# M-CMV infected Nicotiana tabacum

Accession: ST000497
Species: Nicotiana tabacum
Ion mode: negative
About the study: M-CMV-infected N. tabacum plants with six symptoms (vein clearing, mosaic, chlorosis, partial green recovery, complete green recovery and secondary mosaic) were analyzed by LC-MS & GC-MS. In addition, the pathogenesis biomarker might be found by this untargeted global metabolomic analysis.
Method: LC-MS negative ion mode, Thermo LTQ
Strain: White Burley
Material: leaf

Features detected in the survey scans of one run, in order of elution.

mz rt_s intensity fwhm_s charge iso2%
106.2 174 2.8e3 35 - -
837.9 174 2.0e3 3 - -
222.2 174 1.6e3 5 - -
299.0 174 1.0e3 3 - -
431.0 174 1.0e3 5 - -
293.1 174 9.3e2 4 - -
405.2 174 7.5e2 7 - -
645.0 174 6.7e2 3 - -
295.3 174 5.8e2 13 - -
387.2 174 4.6e3 4 1 -
236.9 174 1.9e3 4 - -
430.6 174 8.3e2 5 - -
449.4 174 6.6e2 2 - -
298.1 174 5.8e2 8 - -
207.0 174 1.5e3 7 - -
300.3 174 8.0e2 5 - -
333.1 174 6.1e2 2 - -
463.5 174 5.9e2 8 - -
485.2 174 5.9e2 6 - -
296.0 175 1.9e3 2 - -
496.9 175 1.3e3 2 - -
658.1 175 7.5e2 4 - -
493.3 175 2.1e3 3 - -
642.1 175 1.5e3 4 1 -
379.3 175 1.3e3 3 - -
258.8 175 9.4e2 16 - -
663.4 175 8.7e2 3 - -
820.1 176 3.4e3 2 - -
245.9 176 3.3e3 3 - -
855.0 176 3.0e3 2 - -
385.2 176 1.9e3 3 - -
378.1 176 1.3e3 2 - -
450.9 176 1.3e3 3 - -
238.0 176 9.3e2 3 - -
441.2 176 7.0e2 4 - -
261.8 176 5.1e3 2 - -
638.2 176 4.2e3 3 1 -
284.1 176 4.1e3 4 1 18
819.1 176 3.9e3 4 - -
622.3 176 3.8e3 2 1 -
602.3 176 3.7e3 3 1 -
437.1 176 3.4e3 2 1 -
243.2 176 2.7e3 4 - -
857.1 176 2.6e3 3 1 -
640.2 176 2.1e3 2 1 -
453.1 176 2.0e3 2 1 -
859.1 176 1.8e3 2 - -
363.4 176 1.8e3 3 1 -
272.1 176 1.3e3 2 - -
624.3 176 1.1e3 2 1 -
329.4 176 9.7e2 5 - -
863.3 176 9.2e2 3 - -
623.1 176 9.0e2 5 - -
534.6 176 7.1e2 4 - -
323.1 176 6.7e2 9 - -
584.3 176 6.7e2 8 - -
823.0 177 3.9e3 2 1 -
839.2 177 1.3e3 4 - -
216.2 177 1.3e3 2 - -
841.1 177 1.2e3 3 1 -
439.1 177 1.1e3 4 - -
375.0 177 1.1e3 3 - -
343.2 177 9.9e2 3 - -
843.2 177 9.5e2 5 - -
510.2 177 8.3e2 4 - -
563.3 177 8.1e2 5 - -
849.2 177 8.0e2 4 - -
537.1 177 7.6e2 2 - -
451.3 177 7.5e2 5 - -
861.7 177 6.5e2 4 - -
305.1 177 1.7e3 2 1 -
359.2 177 1.3e3 6 - -
332.1 177 1.3e3 2 - -
373.1 177 9.2e2 8 - -
257.3 177 8.9e2 2 - -
856.5 177 8.3e2 7 - -
652.1 177 6.9e2 5 - -
361.4 177 6.5e2 3 - -
307.1 177 6.3e2 4 - -
585.5 177 6.2e2 6 - -
347.3 177 6.0e2 2 - -
464.3 178 1.1e3 4 1 -
724.4 178 8.5e2 5 1 -
671.5 178 6.3e2 2 - -
414.3 179 2.3e3 2 1 -
222.7 179 2.9e3 13 - -
519.1 179 1.8e3 2 - -
427.0 179 1.7e3 2 1 -
160.2 179 1.0e3 12 - -
340.2 179 8.9e2 1 - -
499.1 180 1.3e3 2 1 -
293.2 180 1.1e3 4 - -
764.4 180 6.5e2 4 - -
593.3 180 3.5e3 2 1 16
855.4 180 9.6e2 3 - -
554.3 180 8.2e2 3 - -
296.2 180 6.7e2 2 - -
331.1 181 2.2e3 2 - -
555.1 181 1.2e3 3 - -
244.3 181 7.7e2 4 - -
